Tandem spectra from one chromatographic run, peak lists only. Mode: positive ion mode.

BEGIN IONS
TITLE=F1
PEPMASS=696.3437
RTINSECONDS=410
283.264 9
524.505 14
525.510 7
581.243 12
582.247 6
637.307 8
659.286 100
660.291 21
END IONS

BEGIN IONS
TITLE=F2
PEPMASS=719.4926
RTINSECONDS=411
125.098 2
184.075 2
195.002 3
221.142 2
306.283 4
308.089 2
308.294 2
414.301 2
546.484 5
659.289 3
660.291 2
713.565 2
716.957 2
719.492 100
END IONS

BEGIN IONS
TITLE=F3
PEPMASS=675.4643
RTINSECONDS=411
393.089 3
469.117 2
508.507 5
525.186 3
581.243 11
582.249 2
637.306 7
638.316 3
675.465 100
END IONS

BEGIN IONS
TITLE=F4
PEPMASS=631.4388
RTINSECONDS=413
133.088 2
177.054 4
333.200 2
337.025 1
629.439 12
631.438 100
END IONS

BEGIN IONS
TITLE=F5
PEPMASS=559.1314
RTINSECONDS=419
73.047 1
223.064 3
224.066 1
225.041 1
226.043 1
227.036 1
268.995 2
281.059 1
283.048 3
285.009 2
286.014 1
287.009 3
299.061 4
300.069 1
301.214 4
302.059 1
355.068 2
356.076 1
357.068 4
557.447 1
559.131 100
END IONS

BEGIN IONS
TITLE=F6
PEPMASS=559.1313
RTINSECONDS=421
225.061 3
285.014 3
301.211 4
357.070 5
557.247 5
559.133 100
END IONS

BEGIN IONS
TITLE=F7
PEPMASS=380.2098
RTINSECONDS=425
105.071 12
131.001 37
133.102 20
140.994 36
142.999 17
145.015 19
152.995 44
153.021 32
155.006 19
157.018 20
167.010 28
167.037 31
169.006 24
169.031 16
170.996 100
172.990 26
174.991 57
179.107 27
181.052 25
184.986 50
185.011 94
186.982 12
187.007 40
189.006 59
193.052 16
195.067 18
199.003 55
199.025 59
200.998 21
201.020 20
203.022 17
209.081 12
211.078 16
213.043 25
335.163 22
337.176 20
END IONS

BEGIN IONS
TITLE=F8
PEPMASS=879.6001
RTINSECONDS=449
133.083 2
702.525 3
877.589 5
879.599 100
END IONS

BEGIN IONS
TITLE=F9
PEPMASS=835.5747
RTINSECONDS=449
173.075 2
835.574 100
END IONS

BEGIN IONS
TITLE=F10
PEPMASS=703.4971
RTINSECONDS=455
184.073 2
195.002 5
370.233 2
401.153 2
495.272 2
650.908 2
700.478 2
701.497 2
703.496 100
END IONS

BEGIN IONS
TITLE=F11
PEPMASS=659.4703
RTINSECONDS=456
122.026 3
178.051 1
221.117 1
326.266 4
357.276 2
358.241 9
359.249 3
383.141 1
439.208 5
440.218 1
495.265 16
496.275 2
551.330 12
552.330 1
607.390 7
657.498 1
659.469 100
END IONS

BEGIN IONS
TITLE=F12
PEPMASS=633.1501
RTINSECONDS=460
73.048 1
75.048 1
147.065 1
207.033 1
223.066 2
224.078 1
225.062 3
226.045 1
266.994 2
268.003 1
268.992 2
281.052 2
283.047 2
285.011 3
286.010 1
287.012 1
298.083 1
299.063 2
300.063 1
301.061 2
333.122 2
343.009 1
345.115 1
355.070 5
356.068 3
357.067 7
358.075 1
359.025 1
359.061 1
361.022 1
371.102 1
372.099 1
373.095 1
630.452 1
631.458 2
633.150 100
END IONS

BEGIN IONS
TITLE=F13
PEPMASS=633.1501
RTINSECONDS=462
223.065 5
225.058 5
267.002 3
283.047 3
299.068 4
300.062 2
355.072 4
356.070 5
357.070 9
631.470 3
633.149 100
END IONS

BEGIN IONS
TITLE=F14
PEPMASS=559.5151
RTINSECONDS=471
184.888 5
284.815 3
445.332 4
539.432 3
557.460 19
559.516 100
END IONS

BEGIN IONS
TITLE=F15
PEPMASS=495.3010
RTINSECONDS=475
95.085 4
155.011 16
184.888 5
493.234 5
495.299 100
END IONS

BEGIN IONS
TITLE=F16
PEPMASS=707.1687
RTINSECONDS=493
73.046 1
149.049 1
184.072 4
185.078 1
195.001 1
223.064 3
225.059 2
267.000 1
269.002 1
277.217 1
281.050 1
282.053 1
283.056 1
285.010 1
297.082 1
299.061 2
301.062 1
308.298 1
343.020 2
344.019 1
355.071 4
356.071 3
357.069 7
358.072 1
359.027 1
361.026 1
371.102 2
372.100 1
373.110 1
431.088 2
432.086 1
447.117 1
534.521 1
705.474 1
705.531 1
707.168 100
END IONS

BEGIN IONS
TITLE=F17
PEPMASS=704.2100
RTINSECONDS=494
73.048 7
147.063 5
149.046 13
184.073 14
195.004 4
207.032 4
223.064 39
224.067 7
225.044 12
267.001 15
267.999 5
281.052 29
282.052 7
285.011 17
286.008 6
297.083 14
299.062 31
300.064 8
301.057 5
341.020 25
342.021 11
355.070 100
356.070 33
357.070 19
358.064 6
359.031 35
360.028 10
361.026 5
371.102 24
372.102 15
373.102 5
429.089 21
430.089 10
445.120 10
END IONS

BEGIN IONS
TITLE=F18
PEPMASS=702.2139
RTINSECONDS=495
73.047 11
149.047 12
184.074 42
195.003 10
207.032 14
213.162 9
223.064 50
224.065 9
225.045 10
267.000 20
281.052 34
282.051 9
285.009 30
286.006 10
297.087 12
299.063 44
300.064 23
306.280 10
323.273 29
341.019 31
341.284 54
342.018 12
342.286 18
355.069 100
356.071 58
357.066 23
359.029 42
371.102 35
372.104 13
373.095 11
416.316 66
417.319 48
429.090 23
430.086 12
700.209 15
700.713 9
END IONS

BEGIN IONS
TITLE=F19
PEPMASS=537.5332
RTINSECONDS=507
256.265 6
281.294 14
282.279 100
283.281 21
299.304 19
300.307 6
535.280 4
END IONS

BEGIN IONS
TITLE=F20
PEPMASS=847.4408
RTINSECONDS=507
133.088 4
157.120 4
175.131 6
664.620 5
679.526 100
680.531 42
681.530 13
END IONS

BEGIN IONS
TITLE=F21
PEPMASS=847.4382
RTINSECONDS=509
679.527 100
680.530 49
681.530 13
682.525 5
808.009 4
844.580 8
845.071 7
845.587 6
END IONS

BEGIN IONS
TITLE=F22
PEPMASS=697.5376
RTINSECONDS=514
135.116 1
201.164 1
323.257 8
324.260 2
339.254 1
341.285 2
355.071 1
397.275 2
416.319 4
417.319 1
524.505 1
525.507 1
695.520 2
697.536 100
END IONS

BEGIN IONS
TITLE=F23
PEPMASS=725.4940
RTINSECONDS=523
108.085 6
195.101 5
417.270 5
438.289 5
557.286 5
679.459 5
685.436 24
686.438 12
721.965 5
723.502 12
723.587 11
725.491 100
END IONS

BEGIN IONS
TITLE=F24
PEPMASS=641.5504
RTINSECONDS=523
95.085 5
121.103 6
135.116 5
147.115 9
149.134 11
162.139 5
163.150 8
201.166 15
215.182 8
243.212 7
247.169 10
283.266 11
284.272 5
297.132 5
311.295 5
321.267 8
324.202 5
357.281 100
358.283 28
603.435 20
604.444 11
639.377 7
639.452 5
END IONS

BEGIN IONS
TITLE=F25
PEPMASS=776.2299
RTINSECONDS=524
147.065 6
149.045 11
207.033 8
223.064 50
224.063 7
225.049 8
266.999 13
281.052 28
282.050 9
285.009 16
297.082 11
299.063 30
300.063 7
301.060 5
341.020 30
342.022 8
343.013 6
355.070 100
356.071 47
357.069 22
358.070 5
359.028 29
360.029 11
361.023 6
371.101 40
372.102 11
373.099 8
429.088 25
430.089 13
445.120 9
446.122 5
504.104 5
774.190 6
774.526 12
END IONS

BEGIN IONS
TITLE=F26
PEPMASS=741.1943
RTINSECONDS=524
73.047 10
147.066 39
148.066 9
149.045 44
150.046 6
167.056 24
207.032 18
221.085 28
222.092 6
225.042 20
239.095 25
267.000 13
281.052 95
282.053 32
283.050 11
285.008 7
299.062 100
300.064 28
301.060 13
326.966 23
341.018 46
342.017 19
343.015 13
344.977 12
355.068 28
356.070 10
357.066 8
359.029 54
360.030 16
361.026 8
415.037 48
416.036 20
417.041 7
429.086 19
503.106 14
504.115 7
END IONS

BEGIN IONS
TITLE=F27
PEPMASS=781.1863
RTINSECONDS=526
73.046 1
117.091 1
148.005 1
149.044 1
184.074 1
223.064 3
224.065 3
225.045 1
266.999 2
281.053 4
282.055 3
283.055 2
285.011 3
286.008 1
287.008 2
299.062 3
300.068 3
301.058 1
341.018 1
342.022 2
343.017 2
355.073 9
356.074 6
357.067 9
358.072 5
359.030 3
360.029 2
361.032 2
371.103 1
372.094 2
373.100 4
429.096 1
430.088 2
431.087 2
779.341 1
781.188 100
END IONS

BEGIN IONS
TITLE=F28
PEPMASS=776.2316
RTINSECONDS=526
73.048 9
149.048 8
167.056 9
223.064 28
224.064 7
225.044 11
267.002 13
281.051 25
282.053 14
283.050 6
285.010 20
286.012 6
297.084 9
299.063 30
300.060 7
341.018 23
342.018 8
355.070 100
356.071 29
357.066 19
358.069 8
359.027 16
360.032 14
361.029 7
371.101 33
372.095 10
373.099 9
374.084 4
415.043 9
429.088 27
430.092 6
431.083 5
445.121 6
503.109 5
774.189 19
774.526 30
END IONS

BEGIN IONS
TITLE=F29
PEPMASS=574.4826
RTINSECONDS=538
137.098 5
292.228 5
472.379 24
473.383 7
556.472 100
557.473 34
558.477 8
572.034 7
574.482 51
END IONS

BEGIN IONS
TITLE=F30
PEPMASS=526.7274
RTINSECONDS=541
190.901 7
256.267 17
268.300 100
269.302 22
286.307 6
506.527 6
523.598 18
524.606 6
END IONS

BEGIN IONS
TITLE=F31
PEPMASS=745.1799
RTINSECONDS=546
175.132 12
221.085 9
281.053 9
299.060 13
742.577 6
743.255 9
743.566 9
745.174 100
END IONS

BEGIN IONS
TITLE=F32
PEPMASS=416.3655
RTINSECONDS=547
119.087 6
123.083 5
150.067 29
151.075 100
152.081 16
164.084 7
165.089 7
177.092 9
191.106 31
192.109 8
416.366 34
END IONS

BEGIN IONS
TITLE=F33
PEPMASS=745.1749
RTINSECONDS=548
87.044 13
117.091 13
175.131 9
281.050 11
281.140 8
282.051 8
299.074 9
300.064 13
359.025 10
381.244 7
409.767 7
741.506 8
741.885 8
743.505 8
745.175 100
END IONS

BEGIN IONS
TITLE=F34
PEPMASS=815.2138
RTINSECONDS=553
73.049 8
147.066 20
149.045 21
150.046 4
167.054 6
207.033 10
221.084 27
222.085 6
223.084 5
225.043 16
239.095 30
240.096 5
266.999 17
268.996 5
281.052 41
282.051 9
283.048 6
285.011 19
299.062 49
300.064 13
301.061 8
326.968 10
341.019 20
344.977 5
355.070 100
356.071 31
357.069 27
358.068 5
359.030 20
360.030 8
400.983 5
415.040 19
416.040 7
417.035 5
418.996 4
429.092 7
END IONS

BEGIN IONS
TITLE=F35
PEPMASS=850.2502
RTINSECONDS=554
147.067 5
149.044 5
221.083 5
223.065 20
224.065 6
225.047 9
266.998 14
281.053 25
282.054 4
283.053 5
285.010 10
297.083 7
299.062 21
341.019 22
355.070 100
356.072 38
357.070 16
359.029 21
360.031 6
361.025 5
371.101 38
372.105 10
373.100 5
415.039 4
429.089 27
430.091 11
431.081 4
445.119 10
446.120 4
END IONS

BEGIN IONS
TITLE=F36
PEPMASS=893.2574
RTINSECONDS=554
73.047 6
147.067 4
149.046 13
167.057 5
221.083 10
223.065 12
225.045 4
239.095 5
267.001 9
281.051 19
282.052 5
285.011 7
286.010 5
299.062 23
300.060 5
341.019 18
342.018 5
355.070 100
356.070 30
357.069 19
358.074 6
359.031 15
360.033 6
361.030 8
371.103 22
372.103 12
415.036 6
429.089 26
430.088 15
431.088 6
445.121 12
503.107 5
END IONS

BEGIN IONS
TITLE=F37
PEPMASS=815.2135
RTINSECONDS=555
73.046 7
147.063 5
148.065 5
149.045 18
167.058 6
175.134 4
221.086 19
222.083 5
225.043 9
239.095 15
266.999 8
281.051 26
282.050 10
285.013 6
295.106 5
299.062 35
300.058 5
301.062 10
311.148 4
341.021 12
342.017 8
344.975 8
355.072 100
356.070 21
357.064 25
358.064 9
359.031 20
360.030 6
400.992 11
401.990 4
415.039 10
416.040 5
417.040 4
429.094 7
END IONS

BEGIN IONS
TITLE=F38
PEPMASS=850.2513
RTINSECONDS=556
117.091 5
117.960 5
223.064 31
225.052 5
267.001 15
281.050 24
282.051 6
285.012 11
297.083 5
299.061 17
341.019 15
342.024 8
355.071 100
356.070 26
357.071 23
359.027 21
360.020 6
371.102 30
372.103 4
415.031 4
429.090 19
430.088 9
445.124 9
446.122 5
447.122 5
504.105 4
681.542 4
847.233 5
END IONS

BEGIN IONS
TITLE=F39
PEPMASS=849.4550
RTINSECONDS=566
285.010 4
355.070 6
678.513 5
681.543 100
682.547 48
683.549 16
END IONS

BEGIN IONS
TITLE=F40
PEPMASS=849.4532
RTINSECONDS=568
355.071 11
677.513 26
678.514 25
679.525 12
681.544 100
682.543 41
683.548 10
END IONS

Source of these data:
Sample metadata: a blank or control run
